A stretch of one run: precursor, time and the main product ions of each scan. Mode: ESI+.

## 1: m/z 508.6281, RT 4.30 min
133.085 [100]
89.059 [99]
177.111 [47]
481.263 [29]
437.236 [28]
393.212 [21]
349.186 [17]
449.236 [17]
493.260 [16]
405.210 [12]
101.058 [12]
102.067 [10]
124.078 [10]
145.085 [10]

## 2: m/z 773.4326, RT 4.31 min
773.432 [100]
133.085 [24]
89.059 [12]
177.112 [9]
770.928 [3]
175.094 [3]
770.424 [3]
221.139 [2]
87.046 [2]
771.425 [2]
101.057 [2]
134.088 [1]
90.062 [1]
657.365 [1]

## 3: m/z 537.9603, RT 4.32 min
537.960 [100]
535.953 [23]
536.289 [20]
133.085 [5]
525.286 [5]
89.059 [5]
177.110 [4]
535.305 [3]
481.264 [2]
277.095 [2]
493.260 [2]
437.236 [2]
233.069 [2]
405.210 [1]

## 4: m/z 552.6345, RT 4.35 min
552.634 [100]
550.627 [21]
550.962 [14]
133.085 [7]
89.059 [5]
525.289 [4]
177.110 [3]
437.233 [3]
493.263 [3]
144.075 [2]
537.291 [2]
233.069 [2]
481.264 [2]
449.237 [1]

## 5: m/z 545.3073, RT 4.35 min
133.085 [100]
89.059 [65]
177.111 [33]
124.079 [14]
145.085 [13]
102.067 [12]
87.043 [9]
80.053 [9]
525.284 [8]
134.088 [8]
101.058 [8]
155.099 [7]
537.286 [6]
493.263 [6]

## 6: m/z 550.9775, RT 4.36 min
133.085 [100]
89.059 [65]
177.111 [39]
525.283 [35]
481.260 [24]
144.075 [21]
437.235 [17]
393.207 [16]
537.285 [14]
124.079 [12]
87.043 [12]
221.136 [10]
145.085 [9]
166.089 [9]

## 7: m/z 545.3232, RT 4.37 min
133.083 [100]
89.058 [92]
177.110 [41]
80.053 [16]
87.042 [14]
102.066 [13]
134.086 [12]
124.078 [10]
145.084 [10]
111.071 [9]
101.056 [8]
437.234 [7]
493.256 [7]
131.067 [5]

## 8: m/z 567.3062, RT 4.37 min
567.305 [100]
565.300 [18]
133.084 [14]
565.634 [13]
89.058 [10]
177.109 [8]
210.146 [6]
525.286 [5]
144.074 [4]
481.255 [3]
182.153 [3]
537.280 [3]
437.234 [2]
349.177 [2]

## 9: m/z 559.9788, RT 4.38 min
133.084 [100]
89.058 [88]
177.109 [27]
124.078 [22]
102.066 [18]
87.043 [16]
145.083 [14]
155.096 [10]
131.068 [8]
134.086 [7]
525.281 [7]
101.058 [7]
146.090 [7]
538.289 [6]

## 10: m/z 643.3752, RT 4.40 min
89.058 [100]
133.083 [98]
177.110 [35]
102.066 [18]
596.649 [16]
145.083 [14]
87.042 [14]
597.324 [14]
131.068 [12]
175.094 [10]
596.989 [9]
569.307 [8]
134.088 [8]
101.057 [8]

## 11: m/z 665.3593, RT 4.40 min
665.360 [100]
663.352 [22]
663.689 [20]
133.083 [7]
89.057 [7]
525.279 [6]
613.334 [5]
481.253 [4]
437.233 [4]
569.311 [4]
657.360 [3]
622.022 [3]
597.322 [3]
596.989 [2]

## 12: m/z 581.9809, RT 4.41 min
581.979 [100]
133.083 [52]
89.058 [37]
177.109 [27]
580.314 [18]
569.308 [17]
525.287 [13]
255.121 [11]
579.976 [11]
481.254 [11]
144.073 [9]
221.134 [8]
393.204 [7]
87.043 [6]

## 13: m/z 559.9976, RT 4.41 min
215.124 [100]
89.058 [40]
133.084 [33]
431.175 [30]
467.147 [25]
425.154 [24]
216.128 [20]
493.139 [16]
259.150 [14]
177.109 [11]
303.174 [10]
134.088 [8]
375.192 [8]
523.302 [7]

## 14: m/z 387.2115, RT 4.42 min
89.058 [100]
145.120 [37]
243.097 [22]
101.095 [21]
98.983 [19]
187.034 [18]
124.998 [15]
169.024 [5]
90.061 [5]
83.085 [3]
146.124 [3]
73.063 [2]
244.100 [2]

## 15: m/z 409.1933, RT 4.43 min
185.113 [100]
409.193 [87]
265.079 [84]
247.068 [18]
146.980 [18]
191.005 [13]
321.141 [10]
186.116 [9]
266.082 [8]
291.094 [3]
89.058 [2]

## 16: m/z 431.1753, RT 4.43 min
431.175 [100]
124.935 [14]
287.061 [12]
185.113 [5]
288.065 [1]
425.158 [1]

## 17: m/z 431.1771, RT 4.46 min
431.177 [100]
124.936 [15]
287.062 [14]
185.113 [4]
288.065 [1]

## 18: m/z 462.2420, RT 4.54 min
459.258 [100]
460.260 [40]
462.245 [15]
460.311 [14]
148.037 [6]
201.110 [6]

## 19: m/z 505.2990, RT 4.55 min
505.297 [100]
503.283 [52]
281.046 [9]
487.131 [8]
299.057 [8]
489.132 [7]
415.137 [5]

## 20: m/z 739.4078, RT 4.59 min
739.409 [100]
215.128 [1]

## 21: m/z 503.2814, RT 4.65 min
503.280 [100]
199.131 [14]
109.100 [6]
133.086 [5]

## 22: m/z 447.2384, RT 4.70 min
447.236 [100]
215.128 [15]
196.084 [6]
445.273 [6]
281.142 [4]
113.058 [4]
125.095 [3]
222.134 [3]
361.207 [3]

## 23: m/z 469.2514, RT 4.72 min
469.250 [100]
215.128 [7]
125.094 [5]
237.105 [3]
255.121 [3]
102.089 [3]
197.119 [3]
339.184 [3]
216.128 [3]
405.732 [2]
259.118 [2]
89.057 [2]
277.095 [2]
152.062 [2]

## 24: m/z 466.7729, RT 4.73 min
215.128 [100]
185.123 [24]
197.114 [16]
199.133 [14]
160.045 [13]

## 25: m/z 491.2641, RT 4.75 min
491.263 [100]
215.126 [12]
341.181 [8]
255.123 [3]
265.084 [2]
177.109 [2]
199.137 [2]
171.102 [2]
133.082 [2]
215.091 [1]
152.058 [1]
281.133 [1]
125.095 [1]
383.211 [1]

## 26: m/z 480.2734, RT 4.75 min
215.127 [100]
216.129 [14]
125.094 [12]
273.146 [11]
197.117 [11]
199.131 [10]
349.179 [10]
259.155 [10]
317.178 [10]
89.057 [9]
295.161 [8]
171.101 [8]
361.197 [7]
241.145 [5]

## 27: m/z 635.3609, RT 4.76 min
635.361 [100]
633.404 [5]
632.361 [3]
199.130 [2]
215.127 [2]
602.358 [1]
449.224 [1]
89.059 [1]
302.179 [1]
463.244 [1]
284.164 [1]
201.116 [1]
80.946 [1]
177.115 [1]

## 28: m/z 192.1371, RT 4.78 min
119.048 [100]
91.054 [60]
107.048 [15]
135.044 [15]
192.137 [11]
109.063 [5]
65.039 [4]
120.051 [4]

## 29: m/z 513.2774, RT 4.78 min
513.276 [100]
215.126 [14]
144.075 [3]
349.021 [2]
287.060 [2]
303.179 [2]
233.064 [2]

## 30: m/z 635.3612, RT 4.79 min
635.361 [100]
199.132 [17]
633.401 [12]
215.124 [5]
284.167 [2]
99.042 [2]
476.286 [2]
121.077 [1]
89.059 [1]
133.084 [1]
185.118 [1]
216.131 [1]

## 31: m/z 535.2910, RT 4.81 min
535.291 [100]
533.164 [6]
215.126 [6]
149.022 [6]
533.331 [4]
486.187 [4]
197.118 [3]
137.129 [2]
303.175 [2]
97.099 [2]
259.152 [2]
523.172 [2]
354.035 [2]
489.168 [2]

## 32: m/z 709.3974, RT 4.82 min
709.397 [100]
489.199 [49]
467.217 [31]
490.205 [14]
705.889 [13]
302.175 [11]
449.208 [8]
507.212 [7]
137.133 [7]
149.021 [7]
284.162 [5]
705.386 [5]
468.222 [5]
706.390 [5]

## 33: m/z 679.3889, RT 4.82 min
679.388 [100]
199.132 [9]
215.125 [5]
676.377 [3]
489.198 [2]
133.084 [2]
89.058 [2]
545.165 [2]
676.875 [1]
259.148 [1]
121.073 [1]
527.145 [1]
677.398 [1]
200.136 [1]

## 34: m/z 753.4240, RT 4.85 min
753.426 [100]
749.915 [5]
750.420 [4]
751.413 [4]
737.906 [3]
737.404 [3]

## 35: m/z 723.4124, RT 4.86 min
723.414 [100]
199.133 [12]
215.127 [9]
133.086 [2]
259.151 [2]
89.058 [2]
720.411 [1]
121.074 [1]
303.179 [1]
720.892 [1]
216.128 [1]
177.109 [1]
721.391 [1]
97.100 [1]

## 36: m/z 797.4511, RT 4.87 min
797.451 [100]
795.428 [2]
794.495 [1]
794.417 [1]

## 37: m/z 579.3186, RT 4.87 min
579.316 [100]
215.127 [36]
177.110 [7]
576.399 [7]
121.073 [7]
133.085 [6]
577.364 [5]
216.130 [5]
199.131 [5]
83.047 [5]

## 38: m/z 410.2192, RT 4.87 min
183.138 [100]
128.083 [53]
139.112 [48]

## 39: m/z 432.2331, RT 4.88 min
432.232 [100]
213.146 [12]
277.097 [8]

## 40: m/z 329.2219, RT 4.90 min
105.032 [100]
137.131 [23]
122.059 [16]
258.184 [11]
329.222 [10]
154.158 [9]
95.085 [8]
106.036 [7]
134.058 [6]
81.069 [4]

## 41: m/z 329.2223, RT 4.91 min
105.032 [100]
137.131 [28]
122.059 [15]
258.184 [9]
95.086 [8]
106.036 [8]
154.158 [7]
329.221 [7]
81.069 [4]
134.059 [4]
77.038 [2]
138.135 [2]

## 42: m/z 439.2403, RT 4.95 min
199.131 [100]
439.238 [88]
200.132 [13]

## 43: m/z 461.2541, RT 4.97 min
461.254 [100]
199.132 [75]
200.135 [14]
109.100 [13]
133.087 [10]
458.749 [10]
137.131 [9]
149.022 [8]
459.246 [7]

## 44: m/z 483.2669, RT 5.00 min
483.267 [100]
140.142 [43]
199.132 [39]
481.400 [23]
149.021 [20]
137.131 [6]
95.083 [5]
481.766 [5]
200.138 [5]
481.258 [4]
123.116 [4]
84.080 [4]
155.105 [4]
150.027 [3]

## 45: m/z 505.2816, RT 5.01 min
505.280 [100]
199.132 [30]
502.276 [6]
133.085 [5]
503.779 [4]
200.134 [4]
503.210 [4]
299.057 [4]
89.061 [3]

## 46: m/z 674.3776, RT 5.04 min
674.376 [100]
199.132 [32]
89.058 [9]
672.378 [6]
525.281 [6]
133.084 [6]
671.363 [5]
672.226 [5]
591.337 [5]
213.149 [5]

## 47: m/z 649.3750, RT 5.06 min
649.378 [100]
647.415 [10]
213.147 [6]
647.366 [4]
646.386 [2]
287.212 [2]
258.179 [2]
302.179 [2]
317.175 [1]
582.970 [1]
331.200 [1]
288.213 [1]
332.201 [1]

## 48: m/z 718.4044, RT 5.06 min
718.403 [100]
199.131 [24]
715.897 [8]
715.405 [4]
215.126 [3]
109.102 [3]
213.144 [2]
243.162 [2]
525.286 [2]
177.113 [2]
716.411 [2]
331.171 [2]
99.042 [2]
691.424 [2]

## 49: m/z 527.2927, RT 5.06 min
527.296 [100]
199.131 [35]
525.292 [9]
200.136 [8]
507.276 [8]
324.184 [7]
128.081 [6]
225.152 [4]
137.097 [4]

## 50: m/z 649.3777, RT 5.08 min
649.378 [100]
213.148 [13]
647.359 [4]
647.414 [4]
199.131 [3]
89.059 [2]
149.021 [1]
133.083 [1]
628.668 [1]
331.195 [1]

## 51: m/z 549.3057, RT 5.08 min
549.305 [100]
199.131 [28]
89.060 [7]
545.971 [6]
393.211 [4]
137.058 [4]
225.144 [4]
530.627 [4]
166.085 [4]
177.113 [3]
547.339 [3]
526.278 [3]

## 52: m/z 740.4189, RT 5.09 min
737.432 [100]
740.417 [50]
738.433 [38]
199.131 [13]
213.147 [7]
737.912 [2]
200.131 [2]

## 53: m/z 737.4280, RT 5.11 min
737.429 [100]
213.148 [6]
735.423 [3]
734.433 [3]
89.059 [1]
177.115 [1]
214.151 [1]

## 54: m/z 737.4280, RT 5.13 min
737.429 [100]
213.148 [9]
351.202 [3]
413.175 [2]
735.411 [2]
199.133 [1]
239.167 [1]
133.086 [1]
214.150 [1]
431.186 [1]
734.432 [1]
717.054 [1]

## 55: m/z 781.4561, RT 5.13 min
781.457 [100]
213.147 [10]
779.432 [5]
199.134 [3]
778.454 [2]
214.147 [1]
157.048 [1]

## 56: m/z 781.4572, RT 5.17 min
781.453 [100]
213.149 [18]
467.191 [6]
779.442 [5]
778.456 [3]
134.087 [3]
445.213 [2]
214.149 [2]
577.086 [2]

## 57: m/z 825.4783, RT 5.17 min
825.483 [100]
213.147 [6]
467.193 [4]
823.480 [4]
822.470 [2]
446.209 [1]
468.198 [1]

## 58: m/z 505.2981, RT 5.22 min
505.299 [100]
467.194 [31]
445.206 [14]
503.320 [13]
468.198 [11]
281.046 [5]
375.199 [3]
461.180 [3]
368.710 [3]
469.193 [3]

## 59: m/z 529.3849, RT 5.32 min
529.384 [100]
140.142 [78]
342.264 [54]
482.384 [53]
123.116 [36]
483.388 [20]
343.265 [9]
141.146 [6]
83.085 [6]
484.365 [5]
199.156 [5]
212.163 [5]
84.080 [4]
156.137 [4]

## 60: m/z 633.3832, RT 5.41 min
631.366 [100]
633.385 [66]
133.084 [6]
361.193 [4]
89.059 [4]

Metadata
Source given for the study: Marine Sediment
Instrument: impact
Study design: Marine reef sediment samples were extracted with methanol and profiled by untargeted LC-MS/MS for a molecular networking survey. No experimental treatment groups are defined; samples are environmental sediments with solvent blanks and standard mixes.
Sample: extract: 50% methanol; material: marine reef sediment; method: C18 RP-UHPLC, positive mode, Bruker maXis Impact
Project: SEED Sediment Samples Dec 2018
Accession: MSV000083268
